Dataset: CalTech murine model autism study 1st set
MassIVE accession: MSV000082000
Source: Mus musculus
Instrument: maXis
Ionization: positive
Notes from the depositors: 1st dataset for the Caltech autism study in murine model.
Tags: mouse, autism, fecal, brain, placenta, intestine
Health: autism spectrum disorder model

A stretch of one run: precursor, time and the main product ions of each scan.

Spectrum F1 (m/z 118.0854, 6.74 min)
|mass|Int.|
|:---|:---|
|118.084|999|
|107.023|105|
|98.984|78|
|106.118|74|
|76.934|55|

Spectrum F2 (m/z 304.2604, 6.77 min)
|mass|Int.|
|:---|:---|
|304.263|999|
|147.112|112|
|186.131|112|
|262.873|112|
|228.052|94|
|88.075|84|
|165.963|84|
|261.255|84|
|126.101|80|
|235.911|49|
|191.144|38|

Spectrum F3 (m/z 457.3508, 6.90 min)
|mass|Int.|
|:---|:---|
|457.349|999|
|367.194|122|
|168.975|72|
|196.930|72|
|194.982|70|
|273.148|66|
|290.109|58|
|443.432|58|
|438.652|56|
|317.179|54|
|272.889|51|
|324.995|51|
|159.008|49|
|397.038|45|

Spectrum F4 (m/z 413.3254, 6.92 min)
|mass|Int.|
|:---|:---|
|413.322|999|
|361.197|84|
|372.171|82|
|410.766|81|
|374.168|61|
|206.913|56|
|294.920|56|
|392.278|53|
|218.864|47|
|361.117|47|
|160.077|46|
|337.185|46|
|373.175|46|
|371.266|44|

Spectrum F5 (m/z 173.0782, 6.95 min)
|mass|Int.|
|:---|:---|
|173.078|999|
|130.060|117|
|131.926|91|
|87.042|81|
|168.910|75|
|169.904|73|
|150.010|60|
|154.969|55|
|167.949|49|

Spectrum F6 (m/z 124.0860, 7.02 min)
|mass|Int.|
|:---|:---|
|124.083|999|
|79.016|103|
|83.022|95|
|107.058|45|

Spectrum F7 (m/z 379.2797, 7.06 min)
|mass|Int.|
|:---|:---|
|379.284|999|
|337.207|140|
|337.178|92|
|355.209|85|
|377.146|83|
|191.003|81|
|336.176|79|
|97.103|75|
|256.234|75|
|338.186|75|
|319.183|65|
|376.721|63|
|172.064|60|
|294.950|58|

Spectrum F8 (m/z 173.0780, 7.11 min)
|mass|Int.|
|:---|:---|
|173.076|999|
|86.949|121|
|149.949|118|
|165.971|111|
|130.059|104|
|156.952|98|
|150.014|87|
|150.967|87|
|151.939|64|

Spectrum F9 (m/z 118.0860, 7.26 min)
|mass|Int.|
|:---|:---|
|118.085|999|
|117.979|135|
|118.059|125|

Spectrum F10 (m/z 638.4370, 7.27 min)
|mass|Int.|
|:---|:---|
|228.194|999|
|638.441|986|
|116.069|566|
|313.273|565|
|229.197|176|
|314.276|145|
|326.175|144|
|246.207|117|
|606.354|68|
|83.052|64|
|400.210|64|
|83.088|60|
|422.052|60|
|478.340|60|

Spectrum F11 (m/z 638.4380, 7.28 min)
|mass|Int.|
|:---|:---|
|638.438|999|
|228.195|623|
|116.070|400|
|313.272|258|
|314.281|91|
|229.195|89|
|326.171|75|
|230.193|59|
|301.029|49|
|600.466|49|
|620.417|47|
|205.104|46|
|636.484|39|
|166.058|34|

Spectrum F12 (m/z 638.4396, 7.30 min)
|mass|Int.|
|:---|:---|
|638.440|999|
|228.196|988|
|116.068|459|
|313.271|332|
|314.278|87|
|246.206|76|
|326.168|75|
|620.435|74|
|229.195|64|
|247.084|44|

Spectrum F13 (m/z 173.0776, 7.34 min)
|mass|Int.|
|:---|:---|
|173.078|999|
|131.931|108|
|153.962|86|
|81.070|60|
|82.025|57|
|149.943|57|
|132.889|53|
|154.967|53|
|137.957|40|
|167.023|40|

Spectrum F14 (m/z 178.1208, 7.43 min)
|mass|Int.|
|:---|:---|
|178.122|999|
|91.055|146|
|131.086|141|
|173.940|91|
|160.079|55|

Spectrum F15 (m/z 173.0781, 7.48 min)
|mass|Int.|
|:---|:---|
|173.079|999|
|130.066|124|
|149.939|91|
|154.041|74|
|151.938|71|
|131.933|61|
|155.966|54|

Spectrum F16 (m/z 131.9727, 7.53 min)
|mass|Int.|
|:---|:---|
|120.027|999|
|97.009|941|
|111.017|478|
|112.018|434|
|88.004|420|
|106.015|405|
|84.042|319|
|109.022|319|
|90.901|304|

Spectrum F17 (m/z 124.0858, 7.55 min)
|mass|Int.|
|:---|:---|
|124.088|999|
|80.054|71|

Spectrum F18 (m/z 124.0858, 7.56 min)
|mass|Int.|
|:---|:---|
|124.086|999|
|100.031|93|

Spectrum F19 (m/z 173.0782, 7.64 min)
|mass|Int.|
|:---|:---|
|173.081|999|
|161.107|150|
|106.051|136|
|96.936|114|
|89.055|106|
|138.032|88|
|139.073|88|
|149.939|70|

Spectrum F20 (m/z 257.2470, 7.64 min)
|mass|Int.|
|:---|:---|
|257.249|999|
|83.050|234|
|167.138|220|
|89.060|148|
|125.095|129|
|197.186|129|
|117.091|124|
|135.113|120|
|213.062|120|
|103.076|105|
|195.932|105|
|239.150|105|
|195.030|100|
|126.091|96|

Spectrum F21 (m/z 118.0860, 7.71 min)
|mass|Int.|
|:---|:---|
|118.086|999|
|117.959|77|
|118.182|55|

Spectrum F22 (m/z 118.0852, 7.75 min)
|mass|Int.|
|:---|:---|
|118.086|999|
|94.941|54|

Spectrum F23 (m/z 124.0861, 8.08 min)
|mass|Int.|
|:---|:---|
|124.087|999|
|83.062|52|

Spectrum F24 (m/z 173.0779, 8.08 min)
|mass|Int.|
|:---|:---|
|173.078|999|
|110.977|87|
|151.904|68|
|90.979|55|

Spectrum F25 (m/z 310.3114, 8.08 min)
|mass|Int.|
|:---|:---|
|310.312|999|
|293.284|153|
|121.032|127|
|128.107|127|
|217.061|119|
|125.094|116|
|292.104|116|
|123.042|112|
|134.027|112|
|294.179|108|
|190.969|104|
|215.876|104|
|142.129|101|
|168.146|89|

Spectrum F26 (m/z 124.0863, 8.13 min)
|mass|Int.|
|:---|:---|
|124.086|999|
|124.038|103|
|123.964|89|
|123.089|70|

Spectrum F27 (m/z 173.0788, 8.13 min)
|mass|Int.|
|:---|:---|
|173.078|999|
|153.959|103|
|121.967|74|
|145.992|68|
|113.033|50|
|132.928|50|
|148.978|47|
|150.902|32|

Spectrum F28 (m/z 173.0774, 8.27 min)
|mass|Int.|
|:---|:---|
|173.077|999|
|148.944|122|
|167.949|106|
|155.973|96|
|126.963|77|
|156.960|64|
|153.956|54|

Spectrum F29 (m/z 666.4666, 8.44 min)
|mass|Int.|
|:---|:---|
|666.469|999|
|228.192|686|
|341.305|516|
|116.070|211|
|98.061|159|
|326.173|143|
|342.307|140|
|246.204|102|
|613.342|93|
|412.788|91|
|228.164|88|
|280.863|80|
|541.420|80|
|605.736|77|

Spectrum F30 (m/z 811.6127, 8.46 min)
|mass|Int.|
|:---|:---|
|184.072|999|
|808.579|159|
|809.584|103|
|185.075|72|
|124.999|56|
|811.602|52|

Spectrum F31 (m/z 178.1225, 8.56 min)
|mass|Int.|
|:---|:---|
|178.125|999|
|146.960|114|
|120.051|76|
|119.048|59|
|162.095|41|

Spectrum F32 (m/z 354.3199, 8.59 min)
|mass|Int.|
|:---|:---|
|354.316|999|
|332.301|648|
|331.302|524|
|117.073|257|
|313.293|223|
|77.003|173|
|287.250|173|
|136.038|139|
|238.193|134|
|222.198|129|
|121.066|124|
|232.881|124|
|75.025|119|
|349.324|114|

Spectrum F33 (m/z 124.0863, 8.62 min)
|mass|Int.|
|:---|:---|
|124.086|999|
|88.025|74|

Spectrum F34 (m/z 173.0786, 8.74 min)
|mass|Int.|
|:---|:---|
|173.077|999|
|149.937|138|
|137.965|125|
|156.974|67|

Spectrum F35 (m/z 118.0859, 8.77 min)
|mass|Int.|
|:---|:---|
|118.087|999|
|116.975|201|
|117.958|148|
|118.120|77|

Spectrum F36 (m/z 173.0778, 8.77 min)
|mass|Int.|
|:---|:---|
|173.078|999|
|130.055|79|
|149.958|65|

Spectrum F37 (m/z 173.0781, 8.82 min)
|mass|Int.|
|:---|:---|
|173.077|999|
|130.063|81|
|169.951|54|

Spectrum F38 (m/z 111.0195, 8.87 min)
|mass|Int.|
|:---|:---|
|106.011|999|
|97.009|845|
|107.014|254|
|87.001|207|
|83.059|192|
|98.001|192|
|100.014|169|

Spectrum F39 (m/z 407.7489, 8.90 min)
|mass|Int.|
|:---|:---|
|337.160|999|
|339.165|579|
|334.166|526|
|407.749|505|
|81.067|379|
|135.047|347|
|405.166|347|
|203.026|326|
|285.055|315|
|331.208|315|
|352.180|315|
|185.079|305|
|177.021|284|
|219.015|273|

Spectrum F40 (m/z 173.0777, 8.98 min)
|mass|Int.|
|:---|:---|
|173.076|999|
|114.055|96|
|151.926|73|
|130.060|69|

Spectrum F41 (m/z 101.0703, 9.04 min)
|mass|Int.|
|:---|:---|
|101.070|999|
|98.008|43|

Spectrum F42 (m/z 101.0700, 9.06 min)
|mass|Int.|
|:---|:---|
|101.071|999|
|99.007|121|

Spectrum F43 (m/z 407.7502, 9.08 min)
|mass|Int.|
|:---|:---|
|184.071|999|
|239.059|661|
|337.169|480|
|83.030|454|
|203.022|415|
|352.693|415|
|187.032|389|
|260.864|376|
|243.013|363|
|231.115|324|
|373.930|311|
|338.146|298|
|140.983|285|
|238.048|272|

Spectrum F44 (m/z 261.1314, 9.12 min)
|mass|Int.|
|:---|:---|
|261.129|999|
|94.078|127|
|199.062|123|
|117.956|95|
|158.077|95|
|175.082|91|
|227.167|56|
|202.067|39|

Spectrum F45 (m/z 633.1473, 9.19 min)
|mass|Int.|
|:---|:---|
|633.148|999|
|372.100|108|
|355.064|98|
|373.103|63|
|99.072|49|
|371.108|44|
|448.123|43|
|631.463|43|
|270.993|41|
|491.710|41|
|308.094|38|
|362.023|38|
|373.025|37|
|258.962|35|

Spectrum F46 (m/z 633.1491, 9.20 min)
|mass|Int.|
|:---|:---|
|633.152|999|
|506.720|56|
|330.916|53|
|373.096|53|
|301.063|52|
|614.017|42|
|224.047|41|
|409.499|40|
|210.012|36|
|581.101|36|
|302.064|33|
|576.509|33|
|631.448|33|
|140.985|31|

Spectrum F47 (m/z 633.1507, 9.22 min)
|mass|Int.|
|:---|:---|
|633.149|999|
|285.009|96|
|223.063|85|
|225.058|85|
|301.060|60|
|631.445|58|
|189.072|56|
|373.106|52|
|299.056|51|
|631.557|51|
|90.977|49|
|598.080|49|
|190.966|47|
|270.979|47|

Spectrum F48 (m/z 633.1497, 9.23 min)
|mass|Int.|
|:---|:---|
|633.143|999|
|225.048|130|
|357.069|95|
|425.302|95|
|530.334|73|
|372.095|63|
|168.055|60|
|343.005|58|
|373.107|58|
|446.121|58|
|359.163|55|
|361.026|55|
|614.369|55|
|285.018|53|

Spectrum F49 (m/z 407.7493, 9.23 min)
|mass|Int.|
|:---|:---|
|337.164|999|
|407.747|663|
|184.069|409|
|163.015|400|
|203.022|381|
|153.021|345|
|167.009|327|
|185.077|318|
|294.153|318|
|341.159|300|
|172.004|291|
|338.162|263|
|255.060|254|
|397.370|254|

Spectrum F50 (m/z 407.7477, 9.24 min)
|mass|Int.|
|:---|:---|
|337.168|999|
|125.002|437|
|343.202|362|
|184.067|275|
|339.164|262|
|81.069|244|
|352.184|237|
|163.012|225|
|335.166|219|
|142.999|206|
|334.168|206|
|185.005|200|
|199.023|200|
|407.749|200|

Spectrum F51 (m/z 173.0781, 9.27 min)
|mass|Int.|
|:---|:---|
|173.079|999|
|130.061|135|
|131.110|112|
|155.982|107|
|169.923|47|

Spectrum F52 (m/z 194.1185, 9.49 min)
|mass|Int.|
|:---|:---|
|194.119|999|
|135.043|236|
|179.990|108|
|166.096|104|
|119.046|88|

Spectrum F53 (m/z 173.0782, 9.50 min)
|mass|Int.|
|:---|:---|
|173.077|999|
|155.981|103|
|139.836|89|
|131.926|75|
|148.944|75|
|130.062|61|

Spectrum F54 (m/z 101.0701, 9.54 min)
|mass|Int.|
|:---|:---|
|101.070|999|
|98.003|118|

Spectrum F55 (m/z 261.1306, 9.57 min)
|mass|Int.|
|:---|:---|
|261.133|999|
|129.043|128|
|216.985|124|
|184.897|110|
|230.875|82|
|238.005|82|
|213.095|60|
|238.876|55|

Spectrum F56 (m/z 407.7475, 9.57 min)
|mass|Int.|
|:---|:---|
|184.077|999|
|337.168|666|
|181.053|421|
|169.012|362|
|338.076|343|
|398.343|294|
|284.073|274|
|174.988|255|
|253.074|255|
|185.009|245|
|343.200|245|
|352.182|245|
|144.970|235|
|235.046|235|

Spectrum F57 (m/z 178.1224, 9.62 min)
|mass|Int.|
|:---|:---|
|178.120|999|
|119.048|172|
|135.927|129|
|153.936|129|
|163.088|114|
|137.119|110|

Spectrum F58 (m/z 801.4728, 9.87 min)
|mass|Int.|
|:---|:---|
|184.073|999|
|801.477|853|
|780.503|110|
|221.115|91|
|603.342|87|
|181.123|81|
|405.216|74|
|199.133|68|
|419.235|64|
|503.346|58|
|621.487|51|
|125.000|48|
|745.459|47|
|502.335|43|

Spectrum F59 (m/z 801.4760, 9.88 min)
|mass|Int.|
|:---|:---|
|184.073|999|
|801.478|890|
|780.493|143|
|603.351|105|
|124.998|102|
|199.132|95|
|185.081|91|
|478.332|88|
|623.504|88|
|86.097|87|
|146.981|85|
|798.562|83|
|221.113|77|
|502.324|73|

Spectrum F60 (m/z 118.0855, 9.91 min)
|mass|Int.|
|:---|:---|
|118.086|999|
|100.036|73|

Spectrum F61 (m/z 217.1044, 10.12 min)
|mass|Int.|
|:---|:---|
|217.104|999|
|80.947|125|
|174.954|49|
|192.969|39|
|171.947|29|
|193.968|29|

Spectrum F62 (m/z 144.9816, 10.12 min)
|mass|Int.|
|:---|:---|
|121.966|999|
|144.983|813|
|85.041|58|
|117.956|55|
|86.939|51|

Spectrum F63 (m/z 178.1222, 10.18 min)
|mass|Int.|
|:---|:---|
|178.120|999|
|135.093|169|
|150.100|79|
|171.943|58|
|132.101|50|
|141.071|37|

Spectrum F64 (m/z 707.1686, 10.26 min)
|mass|Int.|
|:---|:---|
|707.167|999|
|447.119|107|
|184.073|102|
|372.073|68|
|299.057|61|
|355.057|61|
|224.060|59|
|636.397|59|
|302.031|57|
|703.570|52|
|375.089|46|
|326.847|43|
|329.233|43|
|704.518|41|

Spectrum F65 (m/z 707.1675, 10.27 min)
|mass|Int.|
|:---|:---|
|707.166|999|
|286.992|78|
|184.071|76|
|184.859|69|
|356.067|56|
|357.068|55|
|387.099|55|
|507.696|55|
|371.093|48|
|355.076|47|
|373.090|47|
|299.072|45|
|447.114|45|
|696.755|39|

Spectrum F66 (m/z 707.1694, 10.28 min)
|mass|Int.|
|:---|:---|
|707.170|999|
|184.075|187|
|184.889|84|
|430.106|81|
|386.213|75|
|355.072|68|
|705.601|64|
|228.040|62|
|472.914|62|
|268.003|59|
|285.038|59|
|340.022|57|
|504.657|57|
|324.176|53|

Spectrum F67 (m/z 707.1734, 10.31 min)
|mass|Int.|
|:---|:---|
|707.172|999|
|184.072|273|
|705.492|169|
|371.108|161|
|267.069|138|
|128.113|131|
|662.072|127|
|303.156|115|
|185.074|111|
|355.070|108|
|704.577|104|
|356.075|92|
|223.065|88|
|447.117|88|

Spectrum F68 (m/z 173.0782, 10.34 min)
|mass|Int.|
|:---|:---|
|173.078|999|
|165.941|111|
|149.943|60|
|154.969|53|

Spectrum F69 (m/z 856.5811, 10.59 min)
|mass|Int.|
|:---|:---|
|856.586|999|
|146.981|367|
|797.507|353|
|184.069|292|
|674.540|227|
|673.510|170|
|798.509|126|
|651.517|115|
|283.015|77|
|721.471|71|
|268.029|67|
|119.088|65|
|680.827|61|
|848.259|59|

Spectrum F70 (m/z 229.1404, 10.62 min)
|mass|Int.|
|:---|:---|
|229.139|999|
|131.063|104|
|204.965|97|
|149.068|86|
|163.960|86|
|173.082|75|
|210.143|72|

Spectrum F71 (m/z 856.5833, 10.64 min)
|mass|Int.|
|:---|:---|
|856.587|999|
|673.521|330|
|797.515|190|
|184.075|155|
|146.982|135|
|674.526|121|
|798.517|75|
|799.509|68|
|502.335|56|
|651.547|49|
|513.249|43|
|599.495|43|
|313.267|33|
|283.994|32|

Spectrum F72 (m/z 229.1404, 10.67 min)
|mass|Int.|
|:---|:---|
|229.140|999|
|204.997|142|
|225.926|92|
|181.972|80|
|82.942|65|

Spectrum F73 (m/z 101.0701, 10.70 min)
|mass|Int.|
|:---|:---|
|101.070|999|
|98.008|237|

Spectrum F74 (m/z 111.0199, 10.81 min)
|mass|Int.|
|:---|:---|
|97.010|999|
|106.019|546|
|103.122|340|
|88.003|330|
|99.013|319|
|96.001|309|
|97.987|216|

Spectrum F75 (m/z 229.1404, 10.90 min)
|mass|Int.|
|:---|:---|
|229.140|999|
|211.129|232|
|145.956|156|
|190.124|130|
|184.083|101|
|212.084|90|
|214.112|65|
|210.112|62|
|182.894|58|

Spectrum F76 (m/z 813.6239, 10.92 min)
|mass|Int.|
|:---|:---|
|184.073|999|
|810.598|118|
|813.621|69|
|185.076|68|
|811.605|48|
|809.590|43|

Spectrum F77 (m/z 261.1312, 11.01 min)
|mass|Int.|
|:---|:---|
|261.131|999|
|233.913|168|
|80.948|139|
|192.113|91|
|239.880|88|
|159.872|84|
|227.054|84|
|230.042|84|
|219.132|70|

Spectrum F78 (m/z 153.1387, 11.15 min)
|mass|Int.|
|:---|:---|
|153.139|999|
|110.070|99|

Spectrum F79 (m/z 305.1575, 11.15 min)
|mass|Int.|
|:---|:---|
|305.155|999|
|303.139|551|
|287.169|512|
|113.059|500|
|177.064|435|
|212.251|423|
|135.966|371|
|262.830|320|
|229.029|295|
|213.244|282|
|137.005|269|
|163.904|231|
|276.908|179|

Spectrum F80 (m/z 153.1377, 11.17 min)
|mass|Int.|
|:---|:---|
|153.140|999|
|118.024|121|
|111.021|104|

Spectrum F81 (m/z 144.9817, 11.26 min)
|mass|Int.|
|:---|:---|
|121.965|999|
|144.981|515|

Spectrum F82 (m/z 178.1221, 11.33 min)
|mass|Int.|
|:---|:---|
|178.124|999|
|119.047|358|
|137.076|118|
|150.063|81|
|115.869|75|
|161.107|72|
|175.794|62|
|138.118|56|
|171.940|47|

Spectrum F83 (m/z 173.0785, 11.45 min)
|mass|Int.|
|:---|:---|
|173.079|999|
|130.059|166|
|116.967|90|
|132.969|47|
|170.017|47|

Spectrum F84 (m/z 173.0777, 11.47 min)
|mass|Int.|
|:---|:---|
|173.078|999|
|172.071|169|
|172.166|73|
|173.220|62|
|173.043|52|

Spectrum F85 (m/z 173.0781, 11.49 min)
|mass|Int.|
|:---|:---|
|173.078|999|
|130.061|142|
|115.049|48|
|132.082|39|

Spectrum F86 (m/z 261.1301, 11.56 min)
|mass|Int.|
|:---|:---|
|261.132|999|
|243.902|203|
|164.082|127|
|117.961|114|
|161.100|110|
|230.853|110|
|207.102|97|
|218.858|80|
|245.155|80|
|227.058|76|
|252.947|55|
|184.887|51|

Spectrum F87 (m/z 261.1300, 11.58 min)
|mass|Int.|
|:---|:---|
|261.130|999|
|220.119|118|
|194.082|110|
|201.048|110|
|259.042|103|
|80.947|99|
|228.900|95|
|231.105|95|
|227.068|91|
|131.069|87|
|219.125|84|
|244.108|80|
|255.910|68|
|259.111|53|

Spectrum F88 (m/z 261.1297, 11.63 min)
|mass|Int.|
|:---|:---|
|261.129|999|
|220.869|193|
|82.943|76|
|187.099|66|
|91.981|57|
|219.149|51|

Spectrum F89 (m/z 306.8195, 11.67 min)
|mass|Int.|
|:---|:---|
|305.154|999|
|80.947|201|
|138.903|155|
|206.970|92|
|112.035|86|
|305.303|83|
|185.886|80|
|156.123|75|
|158.096|63|
|214.144|60|
|221.880|60|
|168.037|57|
|290.035|49|
|170.031|46|

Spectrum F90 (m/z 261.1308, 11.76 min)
|mass|Int.|
|:---|:---|
|261.130|999|
|238.882|129|
|199.062|113|
|205.039|109|
|203.049|101|
|258.932|85|
|160.085|72|
|164.086|68|
|196.978|68|
|233.894|64|
|184.885|48|

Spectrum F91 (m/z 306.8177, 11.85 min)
|mass|Int.|
|:---|:---|
|305.155|999|
|80.946|246|
|249.256|125|
|90.967|110|
|138.904|98|
|305.005|98|
|240.892|91|
|305.097|91|
|287.062|76|
|305.311|76|
|305.249|72|
|269.808|61|
|264.158|57|
